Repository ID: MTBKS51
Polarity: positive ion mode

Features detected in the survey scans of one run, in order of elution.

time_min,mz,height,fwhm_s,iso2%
15.85,575.542,8.4e1,7,-
15.85,659.533,8.0e1,11,-
15.85,610.631,7.9e1,8,-
15.85,476.417,7.9e1,14,-
15.85,449.383,7.7e1,15,-
15.85,589.554,7.1e1,8,-
15.85,409.364,5.1e1,6,-
15.85,744.574,4.7e1,6,-
15.85,651.660,4.2e1,4,-
15.85,625.457,3.9e1,5,-
15.86,546.503,1.3e2,47,-
15.86,406.932,1.2e2,7,-
15.86,498.504,1.1e2,11,-
15.86,537.524,1.0e2,14,-
15.86,511.502,9.1e1,14,-
15.86,646.630,8.4e1,10,-
15.86,487.393,8.0e1,5,-
15.86,540.450,7.6e1,15,-
15.86,595.590,7.3e1,5,-
15.86,410.927,7.3e1,10,-
15.86,408.362,7.2e1,12,-
15.86,543.454,7.1e1,9,-
15.86,291.255,6.4e1,31,-
15.86,341.933,6.3e1,13,-
15.86,471.369,5.3e1,12,-
15.86,486.390,5.3e1,3,-
15.86,514.431,5.1e1,20,-
15.86,336.298,4.7e1,9,-
15.86,407.347,4.6e1,8,-
15.86,645.631,4.0e1,5,-
15.86,393.224,1.1e2,9,-
15.86,636.648,9.2e1,15,-
15.86,410.934,7.8e1,9,-
15.86,516.445,7.7e1,6,-
15.86,407.930,7.2e1,4,-
15.86,662.651,7.0e1,4,-
15.86,450.397,6.3e1,4,-
15.86,249.187,4.4e1,5,-
15.86,195.126,4.2e1,18,-
15.86,313.240,4.0e1,4,-
15.87,466.421,1.1e2,6,-
15.87,527.440,1.1e2,7,-
15.87,558.503,9.3e1,16,-
15.87,421.355,8.3e1,44,-
15.87,493.448,8.2e1,4,-
15.87,658.633,6.3e1,3,-
15.87,686.541,4.7e1,4,-
15.87,393.321,3.9e1,5,-
15.87,322.301,3.8e1,12,-
15.88,521.485,9.7e1,11,-
15.88,579.573,8.9e1,9,-
15.88,352.203,8.2e1,8,-
15.88,459.355,7.9e1,22,-
15.88,589.544,7.2e1,4,-
15.88,338.346,6.6e1,12,-
15.88,463.404,6.5e1,6,-
15.88,635.621,6.0e1,5,-
15.88,419.334,5.5e1,7,-
15.88,145.960,4.8e1,9,-
15.88,527.545,4.7e1,5,-
15.88,730.557,4.7e1,5,-
15.88,547.405,4.5e1,6,-
15.88,663.668,4.5e1,4,-
15.89,620.618,1.2e2,16,-
15.89,586.532,9.5e1,3,-
15.89,703.558,6.0e1,6,-
15.89,556.593,3.9e1,7,-
15.90,424.369,1.2e2,3,-
15.90,523.497,9.9e1,4,-
15.90,468.388,9.9e1,5,-
15.90,495.465,9.8e1,4,-
15.90,366.325,9.0e1,5,-
15.90,577.552,8.8e1,13,-
15.90,478.437,8.2e1,11,-
15.90,596.617,8.1e1,8,-
15.90,664.667,5.9e1,4,-
15.90,703.539,5.4e1,6,-
15.90,460.380,5.2e1,16,-
15.90,500.512,4.6e1,6,-
15.90,533.375,4.5e1,7,-
15.90,514.540,4.2e1,6,-
15.90,327.254,4.1e1,7,-
15.91,608.614,1.3e2,19,-
15.91,512.523,1.1e2,70,-
15.91,567.576,8.8e1,10,-
15.91,547.504,7.2e1,16,-
15.91,394.348,7.0e1,35,-
15.91,670.619,6.3e1,7,-
15.91,587.544,5.8e1,5,-
15.91,500.407,5.4e1,5,-
15.91,601.557,4.9e1,4,-
15.91,686.655,4.6e1,4,-
15.91,631.480,3.9e1,4,-
15.91,565.553,1.1e2,16,-
15.91,616.473,8.6e1,24,-
15.91,437.382,7.7e1,14,-
15.91,422.375,7.4e1,26,-
15.91,391.296,7.2e1,8,-
15.91,471.374,6.0e1,5,-
15.91,354.290,5.7e1,9,-
15.91,341.938,5.6e1,5,-
15.91,584.614,4.4e1,2,-
15.91,674.504,4.3e1,6,-
15.91,300.902,4.2e1,3,-
15.92,556.463,1.3e2,13,-
15.92,702.552,1.3e2,3,-
15.92,650.660,8.2e1,44,-
15.92,607.609,7.4e1,3,-
15.92,640.594,7.3e1,12,-
15.92,415.309,5.6e1,5,-
15.92,790.605,5.6e1,9,-
15.92,597.497,4.8e1,10,-
15.92,683.597,4.5e1,3,-
15.92,384.353,4.2e1,9,-
15.92,355.297,4.2e1,6,-
15.93,684.615,8.0e1,4,-
15.93,581.590,7.8e1,5,-
15.93,662.659,7.4e1,7,-
15.93,497.489,6.9e1,11,-
15.93,451.402,6.5e1,6,-
15.93,462.399,6.5e1,6,-
15.94,618.603,1.1e2,9,-
15.94,465.410,8.6e1,12,-
15.94,525.523,8.5e1,14,-
15.94,543.450,8.3e1,7,-
15.94,377.304,6.8e1,4,-
15.94,470.471,6.4e1,11,-
15.94,502.426,6.3e1,18,-
15.94,672.529,5.3e1,10,-
15.94,241.887,5.2e1,23,-
15.94,511.393,4.9e1,5,-
15.94,352.309,4.7e1,15,-
15.94,284.916,4.5e1,16,-
15.94,701.568,4.3e1,6,-
15.94,596.493,4.1e1,4,-
15.95,594.598,1.3e2,37,-
15.95,527.432,8.9e1,8,-
15.95,453.408,8.8e1,18,-
15.95,223.991,8.7e1,21,-
15.95,507.471,8.4e1,4,-
15.95,407.337,6.0e1,7,-
15.95,486.393,5.6e1,4,-
15.95,415.302,5.3e1,8,-
15.95,378.214,4.3e1,4,-
15.96,396.338,1.2e2,23,-
15.96,401.288,1.2e2,5,-
15.96,563.528,1.1e2,8,-
15.96,571.478,9.5e1,16,-
15.96,544.486,9.4e1,8,-
15.96,616.592,8.8e1,5,-
15.96,481.448,6.8e1,7,-
15.96,553.439,5.3e1,4,-
15.96,336.304,4.9e1,9,-
15.96,672.655,4.6e1,6,-
15.97,646.619,1.1e2,5,-
15.97,491.431,9.8e1,18,-
15.97,379.309,9.0e1,40,-
15.97,450.403,8.9e1,34,-
15.97,575.534,8.2e1,11,-
15.97,535.501,8.0e1,3,-
15.97,461.380,7.2e1,4,-
15.97,515.438,7.0e1,6,-
15.97,273.171,5.9e1,10,-
15.97,509.483,1.0e2,35,-
15.97,487.386,1.0e2,9,-
15.97,518.463,1.0e2,3,-
15.97,477.415,8.8e1,13,-
15.97,504.451,8.4e1,27,-
15.97,436.383,8.3e1,30,-
15.97,605.581,7.5e1,3,-
15.97,501.410,7.1e1,6,-
15.97,637.645,5.2e1,19,-
15.97,528.559,4.9e1,10,-
15.97,349.292,4.7e1,6,-
15.97,354.293,4.5e1,2,-
15.97,704.545,4.4e1,4,-
15.98,490.436,7.9e1,12,-
15.98,559.486,7.8e1,4,-
15.98,457.355,6.0e1,7,-
15.98,619.616,5.5e1,3,-
15.98,790.585,4.9e1,5,-
15.98,686.540,4.2e1,5,-
15.98,431.337,3.8e1,14,-
15.99,612.524,1.0e2,7,-
15.99,507.465,9.7e1,24,-
15.99,186.979,9.5e1,7,-
15.99,519.464,9.2e1,21,-
15.99,626.575,6.9e1,7,-
15.99,540.436,5.5e1,4,-
15.99,142.991,5.1e1,7,-
15.99,527.532,5.0e1,3,-
15.99,513.528,4.2e1,7,-
16.00,591.571,8.0e1,7,-
16.00,443.345,7.9e1,14,-
16.00,464.423,7.0e1,3,-
16.00,483.380,6.6e1,4,-
16.00,674.664,6.2e1,7,-
16.00,663.490,5.2e1,5,-
16.00,630.478,5.1e1,8,-
16.00,649.647,5.0e1,7,-
16.00,652.679,4.9e1,3,-
16.00,217.110,4.2e1,4,-
16.00,665.676,4.0e1,8,-
16.01,623.296,1.3e2,9,-
16.01,602.565,1.2e2,15,-
16.01,632.614,1.1e2,27,-
16.01,624.654,7.8e1,9,-
16.01,605.594,7.4e1,5,-
16.01,377.308,6.4e1,4,-
16.01,623.632,6.1e1,15,-
16.01,415.314,5.6e1,4,-
16.01,654.608,5.6e1,5,-
16.02,622.286,8.5e1,10,-
16.02,661.651,4.5e1,20,-
16.02,419.340,4.1e1,4,-
16.02,932.635,4.0e1,5,-
16.02,444.351,3.8e1,7,-
16.02,556.595,3.8e1,5,-
16.02,479.432,8.6e1,14,-
16.02,186.983,7.1e1,6,-
16.02,704.713,5.9e1,4,-
16.02,514.537,4.0e1,8,-
16.03,544.476,9.0e1,5,-
16.03,624.640,8.6e1,6,-
16.03,439.392,7.1e1,20,-
16.03,336.308,4.3e1,3,-
16.03,688.533,4.3e1,11,-
16.03,102.094,3.8e1,10,-
16.04,571.470,1.1e2,37,-
16.04,530.454,8.9e1,12,-
16.04,593.592,8.7e1,7,-
16.04,511.508,6.9e1,5,-
16.04,464.413,6.5e1,6,-
16.04,627.538,5.3e1,7,-
16.05,445.327,1.1e2,7,-
16.05,517.442,9.3e1,5,-
16.05,391.291,8.4e1,6,-
16.05,459.363,8.4e1,5,-
16.05,621.623,7.5e1,9,-
16.05,549.523,7.1e1,5,-
16.05,394.345,6.8e1,6,-
16.05,586.460,6.8e1,5,-
16.05,595.595,6.6e1,6,-
16.05,698.614,6.0e1,5,-
16.05,469.450,4.6e1,5,-
16.06,648.646,1.0e2,33,-
16.06,581.584,8.0e1,8,-
16.06,437.384,7.4e1,5,-
16.06,672.646,5.7e1,4,-
16.06,617.487,5.6e1,5,-
16.06,474.398,5.4e1,5,-
16.06,456.451,4.8e1,7,-
16.07,437.379,9.2e1,3,-
16.07,746.577,8.7e1,14,-
16.07,646.627,8.3e1,5,-
16.07,495.473,8.0e1,9,-
16.07,486.402,6.5e1,18,-
16.07,228.202,6.2e1,7,-
16.07,607.608,6.1e1,5,-
16.07,365.292,5.6e1,9,-
16.07,200.166,5.6e1,7,-
16.07,407.340,5.6e1,7,-
16.07,569.580,5.2e1,3,-
16.07,686.668,4.0e1,5,-
16.08,622.630,1.3e2,67,-
16.08,310.818,1.1e2,4,-
16.08,634.630,1.1e2,29,-
16.08,426.396,9.7e1,10,-
16.08,441.369,9.3e1,6,-
16.08,621.614,8.2e1,12,-
16.08,433.354,7.7e1,26,-
16.08,543.444,7.5e1,4,-
16.08,462.402,6.2e1,17,-
16.08,589.545,6.1e1,4,-
16.08,341.939,5.4e1,5,-
16.08,420.355,4.2e1,11,-
16.08,588.552,1.3e2,41,-
16.08,612.538,9.5e1,7,-
16.08,366.326,9.2e1,7,-
16.08,498.507,8.3e1,12,-
16.08,516.441,7.3e1,10,-
16.08,660.650,6.9e1,19,-
16.08,599.509,6.0e1,4,-
16.08,790.603,5.9e1,10,-
16.08,688.538,5.9e1,5,-
16.08,575.439,5.2e1,5,-
16.08,660.500,5.1e1,4,-
16.08,300.908,3.9e1,9,-
16.09,598.518,9.0e1,11,-
16.09,681.458,7.5e1,6,-
16.09,555.566,6.0e1,3,-
16.09,692.704,5.9e1,6,-
16.09,514.433,5.0e1,5,-
16.09,528.549,4.4e1,6,-
16.09,336.298,4.1e1,3,-
16.09,492.276,3.8e1,3,-
16.10,503.415,1.1e2,8,-
16.10,676.673,7.2e1,5,-
16.10,515.427,7.1e1,7,-
16.10,568.476,6.9e1,7,-
16.10,664.675,6.6e1,22,-
16.10,484.488,6.3e1,12,-
16.10,613.522,6.1e1,7,-
16.10,397.342,6.0e1,16,-
16.10,688.681,5.0e1,23,-
16.10,472.377,4.7e1,5,-
16.11,579.565,1.0e2,12,-
16.11,503.428,8.3e1,8,-
16.11,412.388,4.5e1,6,-
16.11,677.689,3.8e1,6,-
16.12,466.423,1.1e2,6,-
16.12,426.402,9.9e1,5,-
16.12,523.499,9.0e1,7,-
16.12,464.420,8.1e1,5,-
16.12,448.384,7.2e1,12,-
16.12,635.624,6.6e1,11,-
16.12,457.359,5.6e1,7,-
16.12,413.280,3.9e1,4,-
16.13,520.487,1.3e2,15,-
16.13,475.399,8.7e1,19,-
16.13,411.365,8.5e1,8,-
16.13,186.981,8.4e1,11,-
16.13,490.429,7.2e1,13,-
16.13,628.588,6.0e1,4,-
16.13,647.619,5.6e1,6,-
16.13,456.458,5.2e1,7,-
16.13,570.591,4.8e1,3,-
16.13,760.579,4.7e1,3,-
16.13,527.541,4.6e1,9,-
16.13,747.580,4.4e1,4,-
16.13,409.247,4.2e1,4,-
16.13,584.498,9.6e1,13,-
16.13,495.464,8.2e1,13,-
16.13,549.513,8.0e1,6,-
16.13,450.402,6.6e1,6,-
16.13,273.167,6.6e1,4,-
16.13,217.107,5.1e1,16,-
16.13,663.682,3.9e1,7,-
16.14,535.495,8.8e1,4,-
16.14,616.466,7.0e1,3,-
16.14,322.297,3.9e1,21,-
16.15,438.390,1.3e2,24,-
16.15,616.588,1.2e2,12,102
16.15,532.482,1.1e2,9,-
16.15,591.561,8.6e1,5,-
16.15,422.373,8.4e1,17,-
16.15,575.531,7.4e1,5,-
16.15,698.625,6.7e1,6,-
16.15,393.323,6.3e1,18,-
16.15,617.476,6.1e1,4,-
16.15,690.693,5.4e1,19,-
16.15,434.366,4.3e1,4,-
16.16,493.449,9.6e1,15,-
16.16,567.573,8.6e1,4,-
16.16,443.340,7.4e1,13,-
16.16,453.415,6.8e1,4,-
16.16,658.636,6.5e1,13,-
16.16,353.292,5.6e1,31,-
16.16,672.521,4.4e1,4,-
16.16,541.558,4.3e1,4,-
16.16,686.210,4.0e1,7,-
16.16,740.659,3.8e1,4,-
16.17,605.581,8.1e1,8,-
16.17,760.590,4.7e1,5,-
16.17,611.642,4.7e1,4,-
16.17,528.562,4.1e1,8,-
16.18,594.600,1.3e2,8,-
16.18,632.609,1.2e2,4,-
16.18,646.621,7.5e1,3,-
16.18,533.479,7.4e1,7,-
16.18,500.415,7.2e1,7,-
16.18,195.126,3.7e1,22,-
16.19,572.445,1.3e2,6,-
16.19,560.515,1.2e2,19,-
16.19,518.464,1.0e2,5,-
16.19,513.426,9.0e1,21,-
16.19,662.660,8.2e1,9,-
16.19,476.418,7.1e1,7,-
16.19,355.299,6.0e1,16,-
16.19,555.575,5.5e1,26,-
16.19,474.398,5.2e1,5,-
16.19,427.399,5.0e1,6,-
16.19,471.362,4.7e1,4,-
16.19,381.322,4.5e1,5,-
16.19,349.295,4.3e1,11,-
16.19,618.598,1.2e2,17,-
16.19,491.425,8.9e1,8,-
16.19,644.611,8.1e1,8,-
16.19,505.451,8.0e1,20,-
16.19,563.534,8.0e1,7,-
16.19,581.581,7.7e1,6,-
16.19,411.356,7.2e1,4,-
16.19,541.447,7.1e1,11,-
16.19,140.999,6.2e1,3,-
16.19,647.637,5.1e1,17,-
16.19,611.495,4.5e1,4,-
16.19,382.346,4.2e1,3,-
16.20,496.486,1.0e2,7,-
16.20,545.454,8.0e1,2,-
16.20,501.406,7.5e1,8,-
